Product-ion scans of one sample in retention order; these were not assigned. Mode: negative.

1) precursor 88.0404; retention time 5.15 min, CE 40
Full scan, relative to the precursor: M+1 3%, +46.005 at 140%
58.2194:4 73.8108:4 88.0405:100

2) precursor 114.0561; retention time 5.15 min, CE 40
58.4923:14 114.0563:100

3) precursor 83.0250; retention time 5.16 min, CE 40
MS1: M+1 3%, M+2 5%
68.0017:6 83.0252:100

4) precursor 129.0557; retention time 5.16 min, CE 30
52.9219:98 54.2057:100

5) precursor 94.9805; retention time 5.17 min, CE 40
76.9700:100 94.9807:83

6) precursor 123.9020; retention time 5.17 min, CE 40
59.0139:15 75.2749:9 123.9022:100

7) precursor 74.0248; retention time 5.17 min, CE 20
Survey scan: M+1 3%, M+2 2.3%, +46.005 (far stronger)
56.1051:4 74.0247:100

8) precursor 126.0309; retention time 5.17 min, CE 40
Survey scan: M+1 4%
53.9590:22 55.0622:19 119.0474:21 126.0314:100

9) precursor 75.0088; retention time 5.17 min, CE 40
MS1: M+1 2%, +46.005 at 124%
53.5097:7 73.1205:6 75.0088:100

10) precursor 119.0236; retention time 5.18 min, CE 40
61.9885:38 66.0098:96 76.9701:100 92.0131:19 93.0210:27 94.9806:19 101.0069:16 101.9241:12

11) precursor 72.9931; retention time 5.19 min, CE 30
52.2599:16 72.9934:100

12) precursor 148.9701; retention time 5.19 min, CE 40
61.9884:100 63.9926:95 93.0207:14 134.0241:15

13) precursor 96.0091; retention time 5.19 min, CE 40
57.2598:16 74.6662:16 96.0093:100

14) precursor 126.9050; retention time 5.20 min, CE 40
59.0138:2 87.0459:2 92.0619:2 100.0206:2 126.9051:100

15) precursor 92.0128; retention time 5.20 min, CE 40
51.4245:20 56.2470:21 58.4834:23 65.0145:100 66.0100:92 70.1965:21 80.5650:21 82.7102:19 87.7748:22 89.3588:21 90.2381:23

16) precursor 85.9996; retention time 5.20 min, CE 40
64.9024:19 78.5435:24 86.0000:100

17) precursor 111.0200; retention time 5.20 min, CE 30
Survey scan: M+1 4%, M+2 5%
111.0003:17 111.0199:100

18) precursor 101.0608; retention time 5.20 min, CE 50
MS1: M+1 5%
50.3856:35 61.9886:100

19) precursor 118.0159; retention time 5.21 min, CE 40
66.0098:6 80.0447:4 83.8913:4 90.0099:37 100.9258:22 118.0156:100

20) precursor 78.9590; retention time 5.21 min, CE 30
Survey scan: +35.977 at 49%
76.8112:6 78.9592:100

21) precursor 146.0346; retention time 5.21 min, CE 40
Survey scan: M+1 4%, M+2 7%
61.9884:100 66.0099:18 92.0130:2 118.0162:4 119.0239:4 146.0365:13

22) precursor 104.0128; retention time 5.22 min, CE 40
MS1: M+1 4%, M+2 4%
50.4424:7 53.3668:6 56.1708:5 65.7717:6 96.7708:6 104.0130:100

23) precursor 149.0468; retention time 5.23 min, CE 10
61.9883:72 63.9927:74 149.0473:100

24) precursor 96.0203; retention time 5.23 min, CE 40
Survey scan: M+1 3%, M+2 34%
55.9690:2 61.0801:3 96.0206:100

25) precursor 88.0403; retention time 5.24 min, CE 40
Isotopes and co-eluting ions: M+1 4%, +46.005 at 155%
58.9059:4 77.8463:3 83.9487:3 88.0405:100

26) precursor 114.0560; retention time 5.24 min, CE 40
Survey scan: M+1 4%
59.0137:18 61.1884:18 86.4759:17 107.7317:15 114.0560:100

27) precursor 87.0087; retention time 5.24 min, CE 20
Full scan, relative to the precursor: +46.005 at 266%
52.5559:43 87.0088:100

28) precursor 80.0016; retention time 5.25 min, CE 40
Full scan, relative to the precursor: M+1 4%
70.7598:3 80.0016:100

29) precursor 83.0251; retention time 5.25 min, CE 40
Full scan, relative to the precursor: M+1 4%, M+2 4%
68.0017:6 68.9860:1 83.0252:100

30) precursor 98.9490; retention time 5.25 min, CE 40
59.0139:34 71.0140:6 98.9492:100

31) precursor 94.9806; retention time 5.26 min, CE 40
51.9103:10 76.9704:100 92.0728:9 94.9806:68

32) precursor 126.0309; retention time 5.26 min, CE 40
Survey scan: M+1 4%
55.0302:30 58.5051:21 74.6367:19 126.0313:100

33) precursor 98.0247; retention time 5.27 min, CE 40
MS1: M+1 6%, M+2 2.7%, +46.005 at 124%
58.2930:13 64.5181:13 87.0951:12 98.0248:100

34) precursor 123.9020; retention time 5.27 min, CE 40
59.0138:14 61.7276:10 69.6359:10 70.8292:11 72.6668:13 123.9021:100

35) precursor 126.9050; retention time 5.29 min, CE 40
63.9505:2 126.9051:100

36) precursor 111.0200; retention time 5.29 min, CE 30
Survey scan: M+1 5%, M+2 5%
67.0191:9 78.9594:14 111.0199:100

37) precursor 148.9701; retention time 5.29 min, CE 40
57.9464:11 61.9885:100 63.9928:71 66.0097:12 124.0107:11 134.0238:26

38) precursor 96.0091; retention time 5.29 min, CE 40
83.4001:17 96.0091:100

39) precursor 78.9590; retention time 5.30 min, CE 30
65.0883:17 78.9591:100

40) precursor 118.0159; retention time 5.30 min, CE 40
64.0069:6 66.0099:11 79.9966:5 90.0097:39 100.9260:29 118.0160:100

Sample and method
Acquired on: Thermo Orbitrap Exploris 120
Run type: pooled QC
Method: QC scan range m/z 70-160
Sample: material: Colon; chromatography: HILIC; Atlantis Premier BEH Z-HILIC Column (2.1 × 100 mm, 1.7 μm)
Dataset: Untargeted metabolomics of the colon tissues from TIGARf/f mice and TIGARf/fVil1-Cre mice
Accession: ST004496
